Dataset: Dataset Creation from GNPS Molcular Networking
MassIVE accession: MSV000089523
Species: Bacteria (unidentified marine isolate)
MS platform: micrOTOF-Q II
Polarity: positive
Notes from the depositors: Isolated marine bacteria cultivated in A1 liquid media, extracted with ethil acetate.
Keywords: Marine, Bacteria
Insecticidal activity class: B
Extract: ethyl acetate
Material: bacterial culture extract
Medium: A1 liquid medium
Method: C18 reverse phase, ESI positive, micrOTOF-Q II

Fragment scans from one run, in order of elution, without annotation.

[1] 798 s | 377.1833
{(101.0546,263) (120.0423,95) (132.0515,49) (323.2065,112) (324.1943,391) (326.1996,48) (341.2271,103) (342.2079,677) (343.2018,96) (358.2402,61) (359.2309,1000) (360.2279,257) (361.2196,40) (375.2130,63)}

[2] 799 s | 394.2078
{(101.0563,1000) (102.0586,86) (105.0525,88) (120.0389,45) (155.0696,228) (169.0883,82) (173.0849,80) (187.0911,60) (273.1314,362) (291.1467,192) (292.1463,66) (359.1633,44)}

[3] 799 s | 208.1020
{(92.0242,56) (103.0517,464) (104.0488,144) (105.0397,42) (115.0515,54) (116.0504,56) (117.0565,69) (118.0630,60) (120.0422,188) (128.0481,324) (129.0506,94) (130.0638,1000) (131.0700,269) (144.0798,70) (146.0861,78) (154.0660,101) (172.0773,186)}

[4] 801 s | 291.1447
{(91.0453,312) (95.0768,312) (101.0564,727) (103.0584,406) (104.0476,305) (105.0647,1000) (107.0821,445) (113.9625,375) (128.0839,391) (129.0256,336) (132.0831,406) (142.0797,602) (144.0483,320) (236.7320,367) (257.1935,375) (274.1963,312) (275.0859,305) (275.1921,922)}

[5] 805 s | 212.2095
{(91.0506,183) (93.0656,271) (95.0811,1000) (96.0837,135) (97.0898,840) (98.0924,108) (100.0738,921) (107.0849,832) (108.0878,95) (109.0998,562) (111.1032,520) (114.0920,830) (121.0993,899) (125.0943,391) (128.1053,240) (135.1151,252) (139.1107,225) (142.1235,106)}

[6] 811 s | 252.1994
{(82.0577,49) (91.0546,41) (93.0673,83) (94.0605,62) (95.0961,43) (97.1111,40) (107.0499,1000) (108.0440,58) (109.0532,56) (116.0389,58) (120.0437,128) (134.0809,71) (139.1071,57) (191.1577,54) (204.1306,51) (234.1806,48) (252.2013,391)}

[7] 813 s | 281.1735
{(96.0865,95) (103.0515,90) (104.0535,113) (107.0813,155) (109.0984,108) (110.0601,68) (111.0816,120) (111.1446,103) (119.0883,83) (139.0346,65) (145.9278,55) (235.2136,88) (263.1587,70) (263.8500,48) (265.2011,55) (266.2047,108) (279.1531,153) (281.1705,1000)}

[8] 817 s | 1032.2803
{(268.0235,71) (286.0325,108) (295.0982,126) (304.0405,79) (343.0583,165) (378.1340,214) (400.1902,90) (453.1603,134) (465.3311,139) (479.1735,61) (536.1980,412) (537.1996,159) (554.1956,110) (611.2273,216) (747.2430,66) (748.2383,60) (839.2393,149) (1032.2736,1000)}

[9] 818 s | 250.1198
{(107.0343,596) (108.0404,120) (109.0492,301) (119.0347,49) (125.0020,77) (134.0449,1000) (135.0479,75) (150.0005,172) (165.0219,65) (182.0513,398) (183.0539,42)}

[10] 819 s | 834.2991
{(120.0421,695) (346.1429,106) (355.2618,118) (447.1792,115) (623.2309,198) (624.2601,143) (640.2190,127) (641.2391,305) (642.2460,288) (655.2449,135) (656.2281,162) (658.2427,296) (659.2411,717) (660.2404,132) (673.2342,133) (674.2424,280) (675.2441,138) (834.2902,1000)}

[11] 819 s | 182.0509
{(91.0411,202) (93.0651,243) (95.0822,774) (97.0624,179) (102.1047,173) (107.0316,1000) (108.0481,295) (109.0457,543) (122.9878,145) (123.1125,173) (134.0451,289) (135.0362,145)}

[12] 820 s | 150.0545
{(48.3345,310) (76.1619,77) (104.0460,1000) (108.3758,106) (109.0744,275)}

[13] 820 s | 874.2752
{(120.0680,461) (281.0247,608) (298.0619,497) (303.0738,594) (311.0728,615) (367.0743,518) (393.0925,490) (395.2606,448) (401.0668,461) (412.1244,455) (447.2933,623) (467.1739,560) (473.2697,476) (480.1867,560) (547.1631,560) (698.2232,461) (699.2051,1000) (700.2115,490)}

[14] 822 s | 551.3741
{(134.0450,473) (135.0469,51) (152.0512,77) (165.0264,81) (182.0513,774) (183.0504,73) (194.0510,42) (250.1124,1000) (251.1149,218) (252.1064,93) (324.2493,99) (499.3040,56)}

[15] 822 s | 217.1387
{(92.0450,81) (95.0764,58) (102.0338,60) (103.0495,60) (104.0440,191) (105.0628,183) (110.0562,54) (112.0772,54) (114.0245,62) (116.0516,62) (117.0620,72) (118.0488,177) (119.0367,164) (120.0442,1000) (121.0415,142) (132.0668,148) (133.0466,52) (160.0545,97)}

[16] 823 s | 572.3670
{(97.0638,251) (259.0864,281) (271.2371,507) (273.1649,228) (277.0858,237) (278.1051,329) (292.0714,247) (324.2472,534) (355.2609,457) (357.2752,336) (373.2686,653) (405.2410,324) (499.2993,1000) (517.3090,683) (518.3016,212) (537.3179,984) (538.3322,219) (555.3297,274)}

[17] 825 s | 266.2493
{(91.0552,183) (95.0805,1000) (97.0529,100) (103.0530,96) (105.0562,124) (106.0786,95) (107.0917,178) (109.1137,193) (110.0536,83) (119.0912,87) (121.0941,112) (123.1096,162) (142.1174,91) (143.0741,95) (149.1345,104) (165.1521,85) (264.1673,112) (266.2460,218)}

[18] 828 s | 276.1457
{(87.0363,149) (91.0472,234) (95.0842,117) (97.0232,87) (102.0883,232) (105.0688,288) (107.0844,292) (109.0973,448) (113.0563,228) (117.0854,87) (120.0441,164) (121.1002,87) (129.0696,94) (135.0838,141) (155.0691,1000) (173.0802,267) (259.1280,124) (276.1425,132)}

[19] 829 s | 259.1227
{(87.0391,323) (91.0502,702) (93.0605,267) (95.0824,838) (97.0608,224) (104.0401,224) (105.0387,298) (106.0923,335) (107.0875,1000) (108.0862,242) (109.1048,298) (113.0628,348) (119.0799,416) (121.0957,286) (126.0643,286) (130.0661,255) (133.1003,242) (159.1211,217)}

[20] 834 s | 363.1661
{(105.0753,426) (113.0474,416) (118.0634,456) (144.0834,436) (268.1431,1000) (278.0995,456) (281.2267,505) (299.1127,495) (317.2581,426) (323.1614,406) (328.1996,456) (345.1585,505) (346.0869,416) (346.1700,426) (347.1438,406) (348.3010,544) (353.3311,544) (363.1694,634)}

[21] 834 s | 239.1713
{(91.0483,275) (93.0671,417) (95.0790,532) (97.0608,386) (101.0503,132) (103.0536,129) (105.0683,512) (107.0864,247) (108.0987,203) (109.0981,1000) (110.1037,173) (115.0624,166) (119.0829,359) (123.0785,136) (129.0695,237) (133.1018,315) (145.1009,163) (211.1667,139)}

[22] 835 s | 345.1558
{(92.0518,125) (93.0601,57) (95.0787,79) (105.0668,84) (106.0643,128) (107.0745,61) (294.1833,70) (299.1465,59) (309.2304,61) (311.2083,468) (312.2101,91) (326.1838,61) (328.1467,86) (328.2968,106) (329.2215,1000) (330.2207,150) (332.2076,69) (338.8478,65)}

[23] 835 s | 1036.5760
{(155.0715,54) (277.1266,43) (345.1516,58) (355.2608,200) (356.2656,68) (363.1664,67) (373.2711,152) (374.2781,45) (449.1996,327) (450.2042,73) (466.2269,1000) (467.2300,248) (468.2309,57) (471.1794,44) (571.3447,199) (572.3471,70) (588.3719,81)}

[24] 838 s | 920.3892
{(282.1115,54) (299.1149,71) (300.1117,75) (355.2488,73) (367.1434,89) (368.1377,59) (369.1392,58) (373.2823,68) (385.1546,58) (386.1539,73) (387.1504,88) (439.2185,53) (471.1791,903) (472.1835,1000) (473.1885,790) (473.3410,74) (474.1898,449) (475.1855,143)}

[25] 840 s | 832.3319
{(120.0448,1000) (278.1160,187) (279.1177,163) (281.1060,99) (353.1459,90) (361.1452,123) (373.2680,84) (399.1952,174) (445.1534,84) (471.1899,131) (561.2872,86) (638.2642,282) (639.2593,342) (640.2598,111) (656.2491,460) (657.2678,481) (658.2591,227) (832.3220,965)}

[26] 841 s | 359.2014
{(98.0765,156) (107.0747,156) (108.0845,148) (111.0445,184) (125.0814,131) (271.2401,126) (301.1245,134) (305.1378,140) (307.2336,148) (308.2252,126) (315.1551,131) (322.2708,131) (329.0769,134) (343.0564,126) (343.2493,299) (355.0213,137) (357.1754,414) (359.2039,1000)}

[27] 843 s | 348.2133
{(91.0463,134) (105.0602,57) (113.0560,54) (119.0825,55) (120.0486,120) (131.0471,51) (268.2252,124) (269.2390,60) (276.1007,48) (277.2084,79) (294.2234,66) (295.2314,213) (313.2525,49) (315.1775,62) (328.2464,68) (331.1270,48) (332.1835,52) (348.2148,1000)}

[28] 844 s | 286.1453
{(91.0500,130) (93.0642,142) (96.0732,115) (97.0071,229) (98.0038,291) (99.0203,311) (105.0655,279) (107.0739,129) (109.0993,144) (111.0760,254) (123.1094,199) (126.0354,1000) (127.0408,120) (130.0580,104) (180.9353,85) (268.1368,89) (269.1366,142) (270.0909,85)}

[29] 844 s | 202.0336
{(81.1068,52) (90.0457,86) (91.0484,227) (102.0495,89) (103.0475,537) (104.0527,165) (109.0555,106) (111.0361,54) (115.0508,1000) (115.1575,52) (116.0628,113) (120.0344,94) (123.1096,126) (125.0499,123) (129.0658,209) (131.0636,91) (140.0402,227) (144.0524,94)}

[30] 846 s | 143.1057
{(99.0198,237) (112.0188,1000) (113.0286,527) (126.0349,548)}

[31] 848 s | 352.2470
{(113.0816,27) (265.0511,18) (275.2302,20) (290.1267,17) (307.0707,34) (307.1461,46) (314.1708,18) (315.0653,21) (317.0569,154) (318.0544,18) (333.0927,26) (334.0962,24) (334.2318,41) (335.0752,68) (335.2242,37) (336.2051,25) (350.2289,201) (352.2446,1000)}

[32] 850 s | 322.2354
{(109.1004,25) (119.0821,32) (127.0655,25) (130.0609,26) (131.0638,30) (135.0886,30) (259.0907,25) (262.1214,48) (270.1753,26) (275.1928,22) (288.2187,39) (289.2165,24) (293.1368,27) (303.1841,32) (304.1839,25) (306.1580,52) (307.1852,43) (322.2321,1000)}

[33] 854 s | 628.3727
{(275.0748,153) (293.0911,246) (302.1039,100) (302.2592,70) (303.0759,148) (324.2444,154) (328.2419,100) (335.2381,193) (339.0992,125) (353.2447,805) (354.2525,187) (371.2559,307) (372.2611,110) (389.2661,1000) (390.2713,302) (407.2796,136) (593.3287,90) (628.3768,95)}

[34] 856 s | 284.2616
{(55.0490,360) (91.0498,260) (95.0830,1000) (97.0922,247) (107.1044,340) (110.1033,427) (111.0730,273) (112.0964,327) (119.0780,373) (121.1127,413) (123.1340,300) (133.1195,307) (140.1041,300) (151.1401,260) (265.2188,507) (266.2462,527) (268.2213,273) (282.2065,320)}

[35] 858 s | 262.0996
{(90.0307,12) (91.0446,8) (92.0436,19) (116.0472,161) (117.0465,60) (118.0584,13) (120.0438,26) (130.0395,10) (134.0598,7) (142.0504,9) (143.0591,91) (144.0639,13) (145.0389,28) (262.0977,1000)}

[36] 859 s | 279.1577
{(91.0518,51) (93.9947,42) (95.0811,131) (99.0733,34) (104.0519,40) (105.0703,52) (107.0773,106) (109.0960,54) (110.1307,41) (117.0510,35) (119.0766,81) (120.0392,43) (154.0583,54) (252.0792,41) (253.0978,93) (261.1884,59) (265.2078,102) (279.1548,1000)}

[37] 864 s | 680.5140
{(100.0726,61) (319.2419,101) (337.2508,246) (338.2555,66) (354.2776,657) (355.2803,192) (372.2888,667) (373.2914,200) (390.2987,303) (391.3013,105) (408.3088,1000) (409.3116,300)}

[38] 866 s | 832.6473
{(319.2400,107) (320.2438,73) (337.2518,367) (338.2545,246) (354.2786,813) (355.2811,544) (356.2815,96) (372.2884,257) (373.2916,179) (390.2975,94) (408.3094,1000) (409.3116,680) (410.3141,122) (425.3330,97) (426.3377,81) (815.6116,459) (816.6154,994) (817.6170,405)}

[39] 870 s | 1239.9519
{(337.2494,40) (354.2773,249) (355.2806,65) (372.2875,386) (373.2909,105) (390.2986,205) (391.3004,63) (408.3091,1000) (409.3111,265) (410.3115,42) (815.6105,546) (816.6142,300) (817.6176,82) (832.6387,716) (833.6405,401) (834.6405,111)}

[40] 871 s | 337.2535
{(103.0440,436) (120.0478,658) (130.0213,367) (131.1224,359) (143.0825,410) (249.1872,342) (274.1084,376) (275.1140,539) (284.1955,436) (289.0569,367) (291.0847,350) (294.2289,427) (302.0972,385) (303.2151,496) (318.1821,410) (320.2530,872) (321.2471,367) (337.2538,1000)}

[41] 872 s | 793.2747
{(120.0438,987) (295.0922,253) (361.1490,831) (362.1489,274) (370.1620,911) (371.1714,267) (388.1738,467) (480.1562,1000) (481.1604,511) (572.1965,805) (573.2006,283) (582.2172,409) (583.2218,320) (599.1891,363) (600.2175,880) (601.2368,366) (617.2094,371) (618.2067,300)}

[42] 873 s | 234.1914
{(91.0534,758) (93.0644,170) (95.0812,375) (103.0461,94) (105.0673,1000) (107.0858,915) (108.0870,174) (109.1118,128) (111.1088,170) (112.0735,198) (115.0566,135) (116.0531,126) (119.0866,418) (121.0958,144) (123.1197,98) (130.0612,92) (133.0995,202) (135.1150,218)}

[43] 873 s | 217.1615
{(89.0301,259) (91.0581,171) (92.0500,200) (103.0519,647) (104.0534,294) (105.0677,453) (105.9789,253) (106.0669,665) (107.0585,82) (115.0537,529) (117.0459,118) (118.0594,259) (120.0446,1000) (128.0744,224) (141.0644,253)}

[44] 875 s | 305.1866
{(93.0671,58) (104.0514,46) (117.0557,52) (118.0635,98) (120.0415,146) (128.0531,56) (132.0719,56) (182.0968,54) (270.1549,1000) (271.1619,270) (287.1842,111) (288.1749,896) (289.1660,180) (289.9526,52) (292.1260,43) (303.2047,80)}

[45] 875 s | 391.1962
{(100.0740,131) (105.0654,189) (107.0886,154) (109.0970,96) (119.0814,142) (319.2411,248) (320.2413,149) (337.2489,1000) (338.2525,249) (353.2386,118) (354.2751,876) (355.2651,947) (356.2578,367) (371.2068,122) (372.1996,146) (372.2759,195) (373.2663,544) (374.2580,217)}

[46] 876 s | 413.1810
{(104.0514,35) (112.0707,41) (118.0673,32) (120.0413,350) (146.0614,84) (252.0842,46) (260.0826,48) (309.1294,181) (313.1173,117) (327.1527,41) (355.2854,38) (356.2849,45) (357.2806,51) (369.1324,33) (374.2987,35) (377.2777,71) (411.2151,70) (413.1794,1000)}

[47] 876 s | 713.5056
{(270.1481,211) (271.1519,57) (288.1606,243) (305.1844,1000) (306.1881,238) (337.2514,58) (372.2858,63) (408.3081,114) (409.3092,45) (413.1748,356) (414.1760,82) (415.1503,91) (419.2879,56) (713.5048,703)}

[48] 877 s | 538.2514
{(91.0468,246) (256.0851,285) (279.2662,252) (281.0691,240) (281.1983,272) (319.1949,259) (331.1373,712) (349.1530,1000) (360.1159,288) (372.2877,317) (394.1860,243) (399.1223,829) (400.1169,240) (406.0830,294) (417.1654,615) (435.1798,485) (503.1565,317) (520.2717,262)}

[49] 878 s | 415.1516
{(120.0430,1000) (121.0455,87) (132.0417,65) (138.0542,140) (146.0609,283) (309.1286,80) (413.1754,394)}

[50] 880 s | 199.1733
{(91.0511,250) (93.0670,554) (94.0705,64) (95.0819,831) (97.0885,579) (98.1009,134) (99.0709,104) (101.0655,154) (105.0649,149) (107.0849,1000) (108.0803,69) (109.0987,312) (111.1054,139) (112.0973,151) (115.0724,72) (121.1000,545) (124.0319,144) (125.0921,299)}

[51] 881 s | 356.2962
{(105.0719,447) (109.0961,175) (118.0667,140) (120.0406,1000) (277.2099,184) (278.2512,163) (295.1335,135) (311.1052,192) (313.0891,187) (313.3809,130) (321.2584,281) (322.2482,158) (337.1461,354) (337.2458,135) (339.2585,442) (340.2434,194) (341.1164,147) (354.2263,189)}

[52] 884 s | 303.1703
{(120.0430,40) (271.1431,1000) (272.1460,212) (303.1684,481)}

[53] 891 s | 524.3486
{(120.0436,38) (297.0952,30) (301.0223,61) (387.0972,155) (389.1235,31) (413.1872,39) (453.2963,66) (454.2759,39) (471.2834,46) (487.1455,56) (488.3356,38) (489.3042,51) (504.3116,76) (505.3062,35) (506.3454,125) (507.3265,73) (522.3248,112) (524.3456,1000)}

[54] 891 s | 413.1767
{(95.0828,65) (105.0659,68) (121.0658,56) (146.0574,69) (265.1896,52) (309.1409,102) (327.1400,95) (341.2447,398) (342.2439,117) (359.2550,335) (376.2457,52) (378.2057,50) (382.1235,53) (393.1397,70) (395.2130,62) (397.3070,69) (411.2670,59) (413.1758,1000)}

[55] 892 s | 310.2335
{(93.0620,119) (95.0753,148) (105.0614,172) (117.0701,150) (119.0813,231) (123.1258,108) (130.0619,123) (275.1949,1000) (277.2160,659) (291.1855,189) (292.2302,200) (293.0715,110) (293.2096,127) (294.1286,154) (294.2429,222) (295.0630,135) (295.2318,119) (308.2117,173)}

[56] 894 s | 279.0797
{(91.0481,75) (96.0363,61) (106.0559,56) (109.0990,182) (117.0559,130) (120.0437,103) (125.1015,71) (128.0534,187) (155.0594,161) (169.0635,122) (177.0537,106) (203.0603,59) (205.0749,201) (251.0804,1000) (252.0984,149) (259.0782,97) (262.0731,156) (263.0841,64)}

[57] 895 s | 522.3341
{(259.1725,80) (297.2604,73) (340.1149,55) (370.2585,56) (386.1308,74) (387.0996,343) (388.1864,56) (391.2519,57) (406.1024,53) (487.2864,64) (489.2678,74) (503.2375,86) (504.3061,118) (505.3148,112) (506.3096,130) (507.3401,75) (520.2025,76) (522.3315,1000)}

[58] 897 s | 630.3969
{(305.2119,161) (328.2545,150) (331.2185,83) (337.2484,122) (350.2294,157) (375.2325,137) (475.1091,83) (541.3163,584) (542.3173,210) (559.3229,1000) (560.3337,321) (561.3395,161) (577.3337,505) (578.3366,135) (595.3550,405) (596.3509,110) (613.3770,264) (630.4042,235)}

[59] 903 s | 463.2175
{(101.0555,710) (143.0804,70) (155.0679,279) (169.0784,92) (173.0796,136) (187.0947,88) (271.1624,92) (273.1303,274) (274.1165,80) (291.1521,288) (294.1186,97) (297.1825,93) (299.0873,72) (335.2368,175) (353.2446,1000) (371.2603,558) (389.2600,168) (447.2398,107)}

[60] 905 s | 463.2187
{(101.0569,1000) (105.0521,348) (259.1117,219) (271.1661,169) (272.1148,129) (273.1288,444) (282.1002,120) (291.1382,367) (335.2362,193) (353.2491,942) (359.1646,122) (371.2566,332) (389.2693,275) (412.2961,174) (429.2821,107) (446.2019,150) (447.2729,133) (461.1915,118)}

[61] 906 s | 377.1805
{(91.0582,232) (95.0775,275) (108.0881,301) (109.1026,196) (117.0917,199) (120.0412,978) (284.1202,312) (306.2535,286) (323.2575,283) (330.1208,384) (340.2777,880) (342.2371,424) (347.1613,261) (358.2774,214) (359.2527,1000) (360.1692,453) (361.1013,264) (375.1796,609)}

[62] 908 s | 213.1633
{(91.0499,1000) (95.0333,273) (95.0754,169) (98.0567,224) (99.9672,76) (102.0420,169) (103.0550,246) (111.0904,175) (113.0792,202) (114.1018,219) (115.0536,847) (116.0835,317) (117.0646,197) (120.0455,115) (121.1000,224) (123.0191,66) (139.0476,262) (168.0830,93)}

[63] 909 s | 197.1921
{(92.0488,225) (95.0804,1000) (98.0588,145) (107.0483,249) (109.1020,266) (110.0648,260) (115.0612,162) (118.0693,191) (121.0296,185) (121.0863,254) (124.1277,208) (161.1153,145)}

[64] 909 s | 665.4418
{(157.0898,62) (259.1644,564) (260.1742,77) (307.2366,144) (308.2377,43) (322.2341,40) (335.2350,99) (353.2437,551) (354.2566,159) (371.2542,302) (372.2721,89) (389.2638,694) (390.2727,281) (391.2843,59) (407.2806,1000) (408.2799,269)}

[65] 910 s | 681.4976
{(307.2447,65) (335.2371,91) (353.2464,291) (354.2502,84) (371.2571,125) (389.2669,307) (390.2692,82) (407.2766,1000) (408.2817,226) (424.3047,86)}

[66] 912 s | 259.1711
{(91.0493,206) (92.0537,95) (93.0664,95) (94.0347,69) (95.0834,125) (97.0920,55) (102.0410,68) (103.0517,1000) (104.0574,52) (105.0663,69) (109.1019,136) (120.0411,74) (121.0644,979) (122.0669,228) (123.1126,147) (128.0730,52) (157.0900,85) (213.1499,55)}

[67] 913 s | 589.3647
{(95.0808,36) (305.1811,44) (310.0655,47) (313.1001,38) (330.1807,43) (344.1952,47) (347.2085,37) (380.3192,41) (396.3150,144) (406.2965,69) (424.3150,103) (435.4348,37) (489.1139,36) (553.3909,58) (557.3239,44) (571.3574,58) (587.3011,37) (589.3612,1000)}

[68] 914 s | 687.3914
{(281.1510,41) (299.1992,34) (301.2076,39) (328.2190,31) (337.2415,35) (353.2417,35) (354.2483,33) (429.2537,58) (430.2857,32) (454.2662,93) (472.2788,122) (473.2770,44) (490.2957,75) (507.3089,39) (515.2927,36) (525.3307,144) (526.3294,46) (687.3834,1000)}

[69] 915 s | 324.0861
{(100.0693,43) (115.0524,65) (130.0591,48) (144.0290,41) (269.1000,41) (279.0832,48) (280.0812,84) (290.2098,53) (294.0694,681) (295.0719,163) (296.0908,68) (304.2172,45) (305.2070,70) (306.0676,71) (308.1697,67) (309.1986,64) (322.2338,753) (324.0855,1000)}

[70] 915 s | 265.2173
{(91.0474,255) (93.0651,153) (95.0821,306) (96.0869,131) (102.0285,166) (103.0517,1000) (104.0450,522) (106.0610,424) (109.0942,131) (115.0476,376) (116.0500,127) (120.0884,277) (121.0829,194) (122.0547,223) (130.0581,522) (131.0803,127) (136.0715,137) (249.1049,198)}

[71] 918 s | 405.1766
{(119.0797,192) (132.0438,769) (150.0550,206) (270.0829,199) (301.0908,176) (307.2380,455) (335.2297,416) (343.0908,176) (352.2465,215) (353.2448,1000) (367.1903,243) (370.2371,384) (371.2583,362) (372.2821,222) (386.2612,309) (387.2563,238) (388.2561,854) (389.2912,286)}

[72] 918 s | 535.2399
{(109.1088,43) (277.2210,69) (278.2385,65) (293.1740,51) (314.2730,49) (315.0804,40) (342.1118,79) (355.1584,41) (370.1249,48) (387.2655,1000) (388.2657,324) (389.2592,68) (405.2727,120) (499.3205,183) (517.3275,217) (518.3395,59) (533.3250,40)}

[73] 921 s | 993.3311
{(276.1142,375) (277.1159,297) (288.0994,348) (304.0989,1000) (371.1432,195) (375.0997,198) (380.1453,201) (389.1403,355) (438.1526,177) (444.1858,266) (540.3317,485) (541.3326,239) (548.1912,181) (557.3133,253) (647.3901,181) (857.3220,341) (876.2668,201) (978.4080,195)}

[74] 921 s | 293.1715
{(91.0530,890) (93.0646,549) (103.0503,505) (105.0660,429) (107.0875,1000) (109.0817,582) (116.0405,429) (121.0959,890) (130.0524,527) (152.1056,439) (160.0509,417) (162.0456,538) (176.0364,516) (256.2417,451) (275.1682,681) (276.1959,637) (277.1899,429) (291.2438,571)}
